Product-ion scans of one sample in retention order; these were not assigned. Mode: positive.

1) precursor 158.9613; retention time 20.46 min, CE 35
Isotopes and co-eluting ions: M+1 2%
97.0190  1.000
115.0709  0.182
117.0398  0.102
118.0939  0.097
129.0507  0.086
101.1099  0.032
107.0709  0.021

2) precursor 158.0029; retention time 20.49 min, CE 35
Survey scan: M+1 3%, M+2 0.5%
117.0419  1.000
107.0215  0.287

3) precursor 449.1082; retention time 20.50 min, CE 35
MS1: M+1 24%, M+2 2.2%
432.1925  1.000
431.0635  0.726
384.0995  0.497
383.0801  0.222
354.1215  0.197
414.1519  0.196
330.1351  0.194
329.1391  0.168
396.2025  0.131
413.1214  0.118
353.0569  0.105
395.2101  0.063

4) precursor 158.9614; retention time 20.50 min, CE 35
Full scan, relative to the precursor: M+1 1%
97.0585  1.000
115.0132  0.182
117.0587  0.115
118.0184  0.095
129.0551  0.080
107.0294  0.042
101.0750  0.035

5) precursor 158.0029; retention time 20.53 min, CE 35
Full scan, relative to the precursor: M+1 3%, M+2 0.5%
117.0164  1.000
107.0435  0.257

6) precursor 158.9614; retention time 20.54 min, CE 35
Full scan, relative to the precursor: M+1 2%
97.0186  1.000
115.0195  0.175
117.0036  0.154
118.0016  0.094
129.0621  0.076
107.0451  0.039
77.0707  0.031
101.0041  0.031

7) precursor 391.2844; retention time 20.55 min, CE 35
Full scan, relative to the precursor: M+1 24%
149.0554  1.000
279.0735  0.289
166.9858  0.230
261.0607  0.023
372.6522  0.022

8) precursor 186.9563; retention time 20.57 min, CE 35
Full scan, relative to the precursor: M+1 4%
145.9214  1.000
114.9912  0.300
125.0621  0.254
142.8865  0.248
97.0596  0.179
163.8640  0.101
129.0146  0.096
169.2130  0.029

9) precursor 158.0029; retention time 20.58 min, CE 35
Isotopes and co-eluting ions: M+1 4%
117.0620  1.000
107.0095  0.301

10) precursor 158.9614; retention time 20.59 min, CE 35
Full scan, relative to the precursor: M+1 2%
97.0083  1.000
114.9370  0.199
117.0829  0.122
128.9971  0.099
118.0596  0.089
101.0058  0.032
107.0433  0.031
77.1058  0.021

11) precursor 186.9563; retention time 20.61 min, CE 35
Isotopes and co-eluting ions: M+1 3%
145.9719  1.000
114.9937  0.278
124.9613  0.241
142.9915  0.192
97.0171  0.169
129.0673  0.092
163.9177  0.078
147.0565  0.046
169.0946  0.034
142.0126  0.030
144.0263  0.022

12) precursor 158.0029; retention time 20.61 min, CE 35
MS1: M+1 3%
117.0414  1.000
107.1158  0.266

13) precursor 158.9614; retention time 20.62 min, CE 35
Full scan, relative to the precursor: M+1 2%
97.0498  1.000
114.9674  0.202
117.0872  0.174
118.0226  0.079
129.0091  0.079
107.0089  0.041
100.9689  0.026

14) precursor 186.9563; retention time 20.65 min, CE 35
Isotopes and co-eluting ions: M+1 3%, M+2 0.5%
145.9548  1.000
114.9905  0.289
125.0261  0.229
143.0031  0.193
97.0203  0.170
128.9771  0.088
163.8676  0.086
147.0038  0.047
169.1503  0.037

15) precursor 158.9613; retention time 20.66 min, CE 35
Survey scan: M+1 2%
97.0534  1.000
114.9331  0.184
117.0839  0.136
128.9334  0.087
117.9884  0.075
106.9952  0.035
101.0195  0.025

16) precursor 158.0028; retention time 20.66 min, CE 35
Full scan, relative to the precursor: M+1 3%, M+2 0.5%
117.0179  1.000
107.1290  0.263

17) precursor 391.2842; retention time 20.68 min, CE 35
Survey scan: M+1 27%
149.0630  1.000
278.8790  0.357
167.0374  0.205
372.9810  0.024

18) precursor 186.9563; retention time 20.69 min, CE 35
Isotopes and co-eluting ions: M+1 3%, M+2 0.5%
145.9569  1.000
115.0052  0.271
125.0031  0.221
142.9830  0.193
97.0482  0.159
128.9861  0.090
163.8919  0.081
169.0766  0.051
147.0410  0.042
142.1259  0.034

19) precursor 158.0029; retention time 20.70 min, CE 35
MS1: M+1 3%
117.0336  1.000
107.0475  0.285

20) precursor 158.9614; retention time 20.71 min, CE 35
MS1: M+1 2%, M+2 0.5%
97.0370  1.000
115.0305  0.172
117.0362  0.136
118.1001  0.097
129.0556  0.079
107.0393  0.035
101.0365  0.029

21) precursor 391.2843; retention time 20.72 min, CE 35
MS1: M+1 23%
149.0512  1.000
279.0478  0.251
166.9514  0.217
278.2233  0.040
349.8262  0.029
373.2315  0.026

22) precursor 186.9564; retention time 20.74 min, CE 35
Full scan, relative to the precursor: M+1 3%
145.9330  1.000
114.9820  0.305
125.0078  0.243
142.9752  0.189
97.0566  0.180
163.9007  0.099
128.9657  0.086
169.0850  0.062
147.0644  0.046

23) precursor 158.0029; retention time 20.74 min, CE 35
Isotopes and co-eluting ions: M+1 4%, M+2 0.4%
117.0343  1.000
107.0176  0.280

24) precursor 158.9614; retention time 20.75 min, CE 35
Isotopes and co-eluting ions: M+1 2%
97.0323  1.000
114.9863  0.212
118.1161  0.099
117.0705  0.086
129.0465  0.073
107.0972  0.030
101.0285  0.030
77.1065  0.021

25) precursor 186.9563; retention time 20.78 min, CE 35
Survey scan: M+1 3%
145.9810  1.000
114.9489  0.287
125.0000  0.239
143.0154  0.192
97.0708  0.186
163.9178  0.099
129.0446  0.094
169.1079  0.053
147.0167  0.050
142.1524  0.045
135.9857  0.022
88.1077  0.021

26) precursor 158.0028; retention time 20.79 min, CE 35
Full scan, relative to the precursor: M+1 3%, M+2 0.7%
117.0342  1.000
107.0496  0.276

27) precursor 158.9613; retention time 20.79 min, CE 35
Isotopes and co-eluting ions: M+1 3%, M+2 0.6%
97.0486  1.000
114.9901  0.190
117.0629  0.108
128.9541  0.083
118.0078  0.078
107.0300  0.030
101.0370  0.027

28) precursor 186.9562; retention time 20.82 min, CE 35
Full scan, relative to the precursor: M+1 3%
145.9843  1.000
115.0355  0.288
124.9944  0.232
143.0272  0.208
97.0533  0.179
129.0139  0.095
163.8569  0.090
146.9837  0.048
142.1113  0.037
169.1894  0.027
136.0384  0.021

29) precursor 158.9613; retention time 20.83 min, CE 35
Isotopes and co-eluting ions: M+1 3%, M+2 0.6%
97.0419  1.000
115.1021  0.179
117.0121  0.160
118.0930  0.085
128.9837  0.072
107.1016  0.047
101.0579  0.033

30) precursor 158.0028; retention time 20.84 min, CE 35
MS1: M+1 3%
117.0064  1.000
107.0406  0.291

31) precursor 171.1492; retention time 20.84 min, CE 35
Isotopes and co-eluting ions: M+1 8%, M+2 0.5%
153.1048  1.000
130.1331  0.571
150.0625  0.399
143.1380  0.294
109.0730  0.176
111.1382  0.172
129.0693  0.169
135.1216  0.143
125.1491  0.088
57.0745  0.071
154.0053  0.066
97.0965  0.062
156.0426  0.031
81.0448  0.028
113.1520  0.023

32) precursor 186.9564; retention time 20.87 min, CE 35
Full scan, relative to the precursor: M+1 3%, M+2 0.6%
145.9794  1.000
114.9966  0.289
124.9574  0.224
143.0300  0.199
97.0602  0.172
129.0087  0.090
163.9252  0.078
169.0905  0.057
142.0567  0.046
147.0537  0.043
168.0900  0.020

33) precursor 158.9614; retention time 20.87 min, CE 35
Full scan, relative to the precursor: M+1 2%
97.0251  1.000
115.0097  0.224
117.0173  0.135
117.9936  0.106
128.9480  0.074
107.0392  0.041
100.9999  0.033

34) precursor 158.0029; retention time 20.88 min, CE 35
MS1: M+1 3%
117.0202  1.000
107.0104  0.277

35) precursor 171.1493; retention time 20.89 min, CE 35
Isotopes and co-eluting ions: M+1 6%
153.1375  1.000
130.0728  0.634
143.1595  0.224
129.1482  0.168
135.1677  0.168
149.9590  0.094
101.1030  0.083
125.1343  0.077
156.1281  0.048
159.1670  0.046
123.0821  0.044
139.0812  0.022
89.9529  0.022

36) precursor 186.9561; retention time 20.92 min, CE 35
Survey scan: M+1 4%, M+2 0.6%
146.0099  1.000
115.0424  0.272
124.9762  0.244
142.9850  0.198
97.0414  0.169
163.9507  0.094
128.9489  0.084
142.1586  0.026

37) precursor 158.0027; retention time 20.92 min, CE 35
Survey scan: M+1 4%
117.0249  1.000
107.0172  0.263

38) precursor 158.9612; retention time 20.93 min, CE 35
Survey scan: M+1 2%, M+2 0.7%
97.0231  1.000
115.0277  0.188
117.0391  0.142
118.1002  0.099
128.9979  0.098
107.1182  0.041
101.0644  0.026

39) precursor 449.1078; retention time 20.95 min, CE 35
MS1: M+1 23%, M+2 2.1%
431.0837  1.000
413.1371  0.303
432.1142  0.208
383.1298  0.200
329.1317  0.165
353.1263  0.074
414.1452  0.072
395.1331  0.064
384.2517  0.052
330.1946  0.033
311.1693  0.031
299.0682  0.021

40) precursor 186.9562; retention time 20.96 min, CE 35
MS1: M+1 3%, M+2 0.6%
145.9399  1.000
115.0156  0.307
142.9080  0.232
124.9857  0.232
97.1223  0.162
129.0365  0.099
163.9710  0.096
169.1611  0.024

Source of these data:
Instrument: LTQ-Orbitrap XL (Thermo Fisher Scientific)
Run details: blank injection
Data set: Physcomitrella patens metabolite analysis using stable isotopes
